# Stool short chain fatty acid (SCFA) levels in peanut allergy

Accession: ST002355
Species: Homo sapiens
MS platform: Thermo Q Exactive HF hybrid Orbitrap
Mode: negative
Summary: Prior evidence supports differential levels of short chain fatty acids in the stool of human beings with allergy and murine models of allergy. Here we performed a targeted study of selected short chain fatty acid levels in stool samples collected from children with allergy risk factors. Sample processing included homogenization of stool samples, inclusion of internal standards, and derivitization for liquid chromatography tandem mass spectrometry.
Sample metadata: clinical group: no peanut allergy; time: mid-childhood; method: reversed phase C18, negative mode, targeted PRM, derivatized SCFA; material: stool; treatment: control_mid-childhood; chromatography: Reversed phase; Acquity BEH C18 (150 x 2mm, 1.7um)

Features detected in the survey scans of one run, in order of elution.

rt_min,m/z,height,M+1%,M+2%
6.24,279.0734,4.8e3,-,-
6.25,268.0939,8.4e3,-,-
6.25,325.0555,7.5e3,-,-
6.25,226.9000,5.9e3,-,-
6.25,160.9139,7.1e3,-,-
6.25,342.8248,5.8e3,-,-
6.25,175.0603,5.0e3,-,-
6.25,231.0871,4.8e3,-,-
6.26,293.8848,1.9e4,-,-
6.26,320.0635,1.3e4,-,-
6.26,390.8744,5.8e3,-,-
6.26,367.9065,4.9e3,-,-
6.26,430.8608,4.7e3,-,-
6.26,355.9564,2.1e4,-,-
6.26,254.9055,6.9e3,-,-
6.26,153.9322,6.2e3,-,-
6.26,259.1187,6.0e3,-,-
6.26,263.8893,5.4e3,-,-
6.26,231.8629,5.2e3,-,-
6.26,352.8726,5.2e3,-,-
6.27,266.9100,6.5e3,-,-
6.27,314.9239,4.9e3,-,-
6.27,160.9142,6.7e3,-,-
6.27,171.8310,6.6e3,-,-
6.27,182.9207,5.9e3,-,-
6.27,180.8120,5.6e3,-,-
6.27,383.8515,4.9e3,-,-
6.28,180.9303,9.6e3,-,-
6.28,291.1098,5.0e3,-,-
6.29,387.8756,5.4e3,-,-
6.29,283.9469,5.3e3,-,-
6.29,250.0467,4.6e3,-,-
6.29,207.0506,4.6e3,-,-
6.30,160.9137,6.6e3,-,-
6.30,186.9385,6.1e3,-,-
6.30,202.9178,5.5e3,-,-
6.30,299.1135,4.6e3,-,-
6.30,370.0656,1.9e4,-,-
6.30,235.9903,9.8e3,-,-
6.30,318.8748,6.2e3,-,-
6.30,204.9561,5.9e3,-,-
6.30,462.8791,5.7e3,-,-
6.30,207.9840,5.1e3,-,-
6.31,174.9963,1.5e4,-,-
6.31,338.0550,1.3e4,-,-
6.31,365.0738,9.6e3,-,-
6.31,263.1499,9.2e3,-,-
6.31,190.0138,7.2e3,-,-
6.31,171.8311,6.5e3,-,-
6.31,201.1126,5.4e3,-,-
6.31,373.9052,5.1e3,-,-
6.31,286.9121,5.0e3,-,-
6.31,189.8699,4.7e3,-,-
6.31,191.9309,6.7e3,-,-
6.31,168.9230,6.3e3,-,-
6.31,231.1235,6.0e3,-,-
6.31,231.8709,5.0e3,-,-
6.31,241.1080,5.0e3,-,-
6.32,375.8437,5.6e3,-,-
6.32,306.9376,5.4e3,-,-
6.32,225.0015,5.0e3,-,-
6.32,323.0997,1.1e4,-,-
6.32,181.0157,8.8e3,-,-
6.32,171.0191,5.4e3,-,-
6.33,166.9257,1.0e4,-,-
6.33,264.9284,6.6e3,-,-
6.33,189.0761,5.4e3,-,-
6.33,160.9143,8.3e3,-,-
6.33,199.0018,5.2e3,-,-
6.34,180.8120,6.5e3,-,-
6.34,185.9153,6.3e3,-,-
6.34,181.9311,5.1e3,-,-
6.34,222.8988,5.0e3,-,-
6.34,350.8583,4.6e3,-,-
6.34,350.0743,1.3e4,-,-
6.34,352.8727,5.5e3,-,-
6.34,391.8881,5.4e3,-,-
6.34,227.0533,4.7e3,-,-
6.35,160.9139,9.0e3,-,-
6.35,196.8844,5.8e3,-,-
6.35,301.9343,4.6e3,-,-
6.35,286.9697,8.8e3,-,-
6.35,341.9056,5.0e3,-,-
6.36,255.9218,1.5e4,-,-
6.36,261.8923,9.0e3,-,-
6.36,468.8967,6.9e3,-,-
6.36,226.9002,4.8e3,-,-
6.36,273.0981,5.1e3,-,-
6.36,207.0116,4.9e3,-,-
6.37,282.0731,1.5e4,-,-
6.37,168.9479,7.0e3,-,-
6.37,204.9561,5.8e3,-,-
6.37,159.8858,4.9e3,-,-
6.37,288.9004,7.4e3,-,-
6.37,160.9143,7.2e3,-,-
6.37,387.8756,5.6e3,-,-
6.37,174.0845,5.5e3,-,-
6.37,385.9391,5.4e3,-,-
6.37,335.8964,4.7e3,-,-
6.37,172.8671,4.6e3,-,-
6.38,200.1285,5.6e3,-,-
6.38,239.1285,4.9e3,-,-
6.39,269.0853,5.7e3,-,-
6.39,225.0615,5.0e3,-,-
6.39,337.1154,1.8e4,-,-
6.39,355.8551,5.2e3,-,-
6.39,212.0195,1.5e4,-,-
6.39,163.0391,6.2e3,-,-
6.39,161.8931,5.7e3,-,-
6.39,250.9154,4.8e3,-,-
6.40,241.0690,8.1e3,-,-
6.40,242.8745,6.1e3,-,-
6.40,238.8706,5.2e3,-,-
6.40,324.8587,5.6e3,-,-
6.40,284.8862,4.8e3,-,-
6.41,202.9603,6.6e3,-,-
6.41,398.8866,6.0e3,-,-
6.41,266.9944,5.8e3,-,-
6.41,433.8367,5.2e3,-,-
6.41,158.8920,5.1e3,-,-
6.41,191.9305,5.4e3,-,-
6.42,283.9468,5.7e3,-,-
6.42,373.9051,5.2e3,-,-
6.42,235.8605,8.8e3,-,-
6.42,301.9343,5.2e3,-,-
6.43,174.9136,1.4e4,-,-
6.43,168.9479,7.4e3,-,-
6.43,314.9240,5.9e3,-,-
6.44,257.1029,2.1e4,-,-
6.44,207.0116,5.0e3,-,-
6.44,190.0138,6.2e3,-,-
6.44,207.8771,4.7e3,-,-
6.44,322.8929,4.7e3,-,-
6.45,160.9141,6.5e3,-,-
6.45,273.1344,6.4e3,-,-
6.45,207.0506,5.1e3,-,-
6.45,355.8553,4.9e3,-,-
6.45,288.9145,4.9e3,-,-
6.45,318.9521,4.7e3,-,-
6.46,172.0688,7.9e3,-,-
6.46,180.0407,5.5e3,-,-
6.46,215.0668,4.6e3,-,-
6.46,160.9140,7.0e3,-,-
6.46,358.8609,5.7e3,-,-
6.47,360.0451,1.1e4,-,-
6.47,306.9375,5.1e3,-,-
6.47,345.9017,4.8e3,-,-
6.48,167.8358,2.0e4,-,-
6.48,174.9148,1.1e4,-,-
6.48,180.9299,9.4e3,-,-
6.48,235.8628,7.4e3,-,-
6.48,164.8946,5.6e3,-,-
6.48,180.8124,5.5e3,-,-
6.48,171.0191,5.3e3,-,-
6.48,299.1136,5.2e3,-,-
6.48,200.1286,5.4e3,-,-
6.48,219.8621,5.2e3,-,-
6.48,424.8182,4.9e3,-,-
6.49,171.8312,8.2e3,-,-
6.49,196.8940,6.0e3,-,-
6.49,193.9260,4.8e3,-,-
6.49,384.8627,4.6e3,-,-
6.49,191.9297,5.7e3,-,-
6.49,286.9120,5.1e3,-,-
6.49,342.8248,5.0e3,-,-
6.49,259.1187,4.6e3,-,-
6.50,364.8778,6.8e3,-,-
6.50,430.9283,4.9e3,-,-
6.50,307.0622,4.9e3,-,-
6.50,193.9315,4.8e3,-,-
6.50,153.9323,5.6e3,-,-
6.51,174.9151,9.5e3,-,-
6.52,386.1470,6.0e3,-,-
6.52,375.8438,5.8e3,-,-
6.52,170.8324,8.9e3,-,-
6.52,387.8756,5.3e3,-,-
6.52,227.0533,4.7e3,-,-
6.52,162.9115,7.3e3,-,-
6.52,303.1097,6.2e3,-,-
6.52,288.9146,6.1e3,-,-
6.53,181.0154,8.5e3,-,-
6.53,437.2169,6.0e3,-,-
6.53,345.9017,5.1e3,-,-
6.53,202.9177,5.0e3,-,-
6.53,207.9839,4.9e3,-,-
6.53,360.8578,4.8e3,-,-
6.53,174.9962,1.4e4,-,-
6.53,160.9144,9.8e3,-,-
6.53,235.9900,9.1e3,-,-
6.53,231.8710,5.3e3,-,-
6.53,231.0871,5.1e3,-,-
6.53,385.9390,4.9e3,-,-
6.54,252.0988,8.2e3,-,-
6.54,185.9153,6.4e3,-,-
6.54,263.8893,5.5e3,-,-
6.54,182.9207,4.9e3,-,-
6.54,391.8881,4.8e3,-,-
6.54,444.8911,4.7e3,-,-
6.54,180.9303,8.2e3,-,-
6.55,165.8935,5.4e3,-,-
6.55,206.0566,2.1e4,-,-
6.56,291.1099,2.1e4,-,-
6.56,180.0406,5.1e3,-,-
6.56,175.0603,4.8e3,-,-
6.57,179.0341,1.3e4,-,-
6.57,269.0852,5.0e3,-,-
6.57,239.1285,4.6e3,-,-
6.57,190.0138,6.1e3,-,-
6.58,314.9239,5.1e3,-,-
6.58,324.8587,4.8e3,-,-
6.58,180.9117,4.7e3,-,-
6.58,271.1188,8.3e3,-,-
6.59,336.0409,6.6e3,-,-
6.59,165.9297,4.6e3,-,-
6.59,193.9260,4.6e3,-,-
6.59,169.8327,1.7e4,-,-
6.59,187.0136,5.6e3,-,-
6.59,424.8183,5.1e3,-,-
6.59,385.8799,4.9e3,-,-
6.59,241.1079,4.9e3,-,-
6.59,242.8747,4.7e3,-,-
6.60,350.8584,4.7e3,-,-
6.60,384.8937,5.4e3,-,-
6.60,250.0832,4.7e3,-,-
6.60,161.8931,4.6e3,-,-
6.60,174.9137,1.3e4,-,-
6.60,235.8610,8.9e3,-,-
6.61,342.1307,6.0e3,-,-
6.62,405.1028,6.3e3,-,-
6.62,398.8865,4.7e3,-,-
6.62,259.1186,4.6e3,-,-
6.63,400.1110,9.7e3,-,-
6.63,373.0919,7.4e3,-,-
6.63,160.9142,7.1e3,-,-
6.63,244.9393,4.9e3,-,-
6.63,215.0668,4.6e3,-,-
6.64,180.9301,8.2e3,-,-
6.64,204.9561,6.5e3,-,-
6.64,199.0018,5.0e3,-,-
6.64,210.9365,7.2e3,-,-
6.64,468.8967,6.1e3,-,-
6.64,228.9938,5.3e3,-,-
6.64,207.0116,5.0e3,-,-
6.65,200.1285,5.2e3,-,-
6.65,160.9143,9.5e3,-,-
6.66,199.9206,1.2e4,-,-
6.66,280.0938,8.8e3,-,-
6.66,168.9480,7.2e3,-,-
6.67,309.9633,1.3e4,-,-
6.67,242.8746,6.7e3,-,-
6.67,391.8880,4.9e3,-,-
6.67,171.8311,6.9e3,-,-
6.67,299.9345,5.3e3,-,-
6.67,295.9052,4.9e3,-,-
6.67,341.9055,4.8e3,-,-
6.68,211.0458,9.5e3,-,-
6.68,281.0099,6.1e3,-,-
6.68,191.9300,5.1e3,-,-
6.68,213.0376,5.3e3,-,-
6.68,219.8621,5.3e3,-,-
6.68,241.0537,4.6e3,-,-
6.69,266.1146,1.1e4,-,-
6.69,259.0135,5.7e3,-,-
6.69,283.9467,5.3e3,-,-
6.69,226.9000,4.9e3,-,-
6.70,244.8973,5.8e3,-,-
6.70,432.2365,1.6e4,-,-
6.70,386.2313,1.1e4,-,-
6.70,422.2080,5.7e3,-,-
6.70,318.8748,7.0e3,-,-
6.70,168.8353,6.3e3,-,-
6.70,189.8699,5.2e3,-,-
6.70,172.8294,4.7e3,-,-
6.70,352.8726,4.6e3,-,-
6.71,449.2270,1.2e4,-,-
6.71,234.0517,8.3e3,-,-
6.71,191.9309,4.9e3,-,-
6.72,263.8893,5.2e3,-,-
6.72,239.1286,4.9e3,-,-
6.73,159.8858,7.3e3,-,-
6.73,319.8888,4.7e3,-,-
6.74,360.2393,6.2e3,-,-
6.74,350.8583,5.4e3,-,-
6.74,312.9353,4.9e3,-,-
6.74,464.8786,4.7e3,-,-
6.74,410.1617,2.0e4,-,-
6.74,238.0466,7.7e3,-,-
6.74,225.0015,4.9e3,-,-
6.74,195.9673,4.7e3,-,-
6.75,464.0521,1.2e4,-,-
6.75,239.9348,5.3e3,-,-
6.75,355.8552,5.0e3,-,-
6.75,462.0549,1.7e4,-,-
6.75,180.9299,8.4e3,-,-
6.75,391.8881,4.6e3,-,-
6.76,249.0318,7.9e3,-,-
6.76,273.9233,6.1e3,-,-
6.76,340.8860,4.8e3,-,-
6.76,199.0018,4.7e3,-,-
6.76,231.0871,1.5e4,-,-
6.76,437.2169,9.7e3,-,-
6.76,160.9144,8.6e3,-,-
6.76,468.8968,5.7e3,-,-
6.76,180.9117,4.9e3,-,-
6.78,442.1289,1.8e4,-,-
6.78,199.0969,1.6e4,-,-
6.78,181.0152,9.7e3,-,-
6.78,226.9003,4.8e3,-,-
6.78,327.1271,9.6e3,-,-
6.78,235.9900,9.0e3,-,-
6.78,180.0406,4.9e3,-,-
6.78,352.9122,4.9e3,-,-
6.78,286.9121,4.9e3,-,-
6.79,292.1303,2.1e4,-,-
6.79,319.1047,1.8e4,-,-
6.79,355.1261,6.2e3,-,-
6.79,165.8935,5.7e3,-,-
6.79,375.8438,5.2e3,-,-
6.79,161.8931,4.7e3,-,-
6.80,171.8310,6.8e3,-,-
6.80,207.0505,4.9e3,-,-
6.81,180.9117,6.3e3,-,-
6.81,265.9276,5.9e3,-,-
6.81,207.9838,4.8e3,-,-
6.81,322.8929,4.7e3,-,-
6.81,335.0998,6.2e3,-,-
6.81,373.9051,4.7e3,-,-
6.82,307.1411,1.2e4,-,-
6.82,365.1101,6.1e3,-,-
6.82,370.1366,5.7e3,-,-
6.82,487.1695,6.1e3,-,-
6.82,156.0656,5.7e3,-,-
6.83,180.9300,9.7e3,-,-
6.83,153.9322,5.8e3,-,-
6.83,357.1378,4.7e3,-,-
6.84,171.1018,9.3e3,-,-
6.84,168.9479,6.9e3,-,-
6.84,171.0191,5.3e3,-,-
6.84,215.0668,5.1e3,-,-
6.85,165.0296,1.2e4,-,-
6.85,160.9143,8.8e3,-,-
6.85,358.8609,5.8e3,-,-
6.85,243.0871,5.1e3,-,-
6.85,172.9816,4.7e3,-,-
6.85,241.1079,5.7e3,-,-
6.86,257.1393,4.9e3,-,-
6.86,437.2168,6.7e3,-,-
6.86,244.8972,6.4e3,-,-
6.86,266.9099,5.5e3,-,-
6.86,242.8743,5.4e3,-,-
6.86,187.0136,5.3e3,-,-
6.86,283.9468,5.0e3,-,-
6.87,320.8908,7.8e3,-,-
6.87,267.8868,7.5e3,-,-
6.87,325.9063,7.4e3,-,-
6.87,209.9184,8.0e3,-,-
6.87,417.9251,6.7e3,-,-
6.87,191.9311,5.8e3,-,-
6.87,202.9177,5.7e3,-,-
6.87,164.8946,4.7e3,-,-
6.88,182.9207,6.3e3,-,-
6.88,168.9193,5.1e3,-,-
6.88,306.9375,4.8e3,-,-
6.89,314.8737,9.0e3,-,-
6.89,192.0659,7.6e3,-,-
6.89,228.9937,5.7e3,-,-
6.89,385.9389,5.6e3,-,-
6.89,235.8604,9.7e3,-,-
6.89,168.9481,7.6e3,-,-
6.89,179.0342,5.7e3,-,-
6.89,430.9282,8.0e3,-,-
6.90,174.9975,1.2e4,-,-
6.90,277.0668,1.2e4,-,-
6.90,384.8844,9.6e3,-,-
6.90,424.8181,6.8e3,-,-
6.91,212.2803,1.3e4,-,-
6.91,292.9868,1.3e4,-,-
6.91,364.8777,1.1e4,-,-
6.91,312.9956,1.1e4,-,-
6.91,313.0288,1.6e4,-,-
6.91,327.0845,1.4e4,-,-
6.91,160.9144,8.8e3,-,-
6.92,482.1274,2.1e4,-,-
6.92,339.9658,2.1e4,-,-
6.92,243.1235,2.1e4,-,-
6.92,331.0399,1.9e4,-,-
6.92,289.1201,1.6e4,-,-
6.92,369.9056,1.1e4,-,-
6.92,379.9220,1.1e4,-,-
6.92,356.0312,1.0e4,-,-
6.92,494.0016,2.2e4,-,-
6.92,234.7610,2.1e4,-,-
6.92,293.0302,1.8e4,-,-
6.92,389.0244,1.8e4,-,-
6.92,436.8770,1.7e4,-,-
6.92,388.0111,1.5e4,-,-
6.92,295.0280,1.4e4,-,-
6.92,329.1514,1.4e4,-,-
6.92,424.0188,1.3e4,-,-
6.92,200.9857,1.2e4,-,-
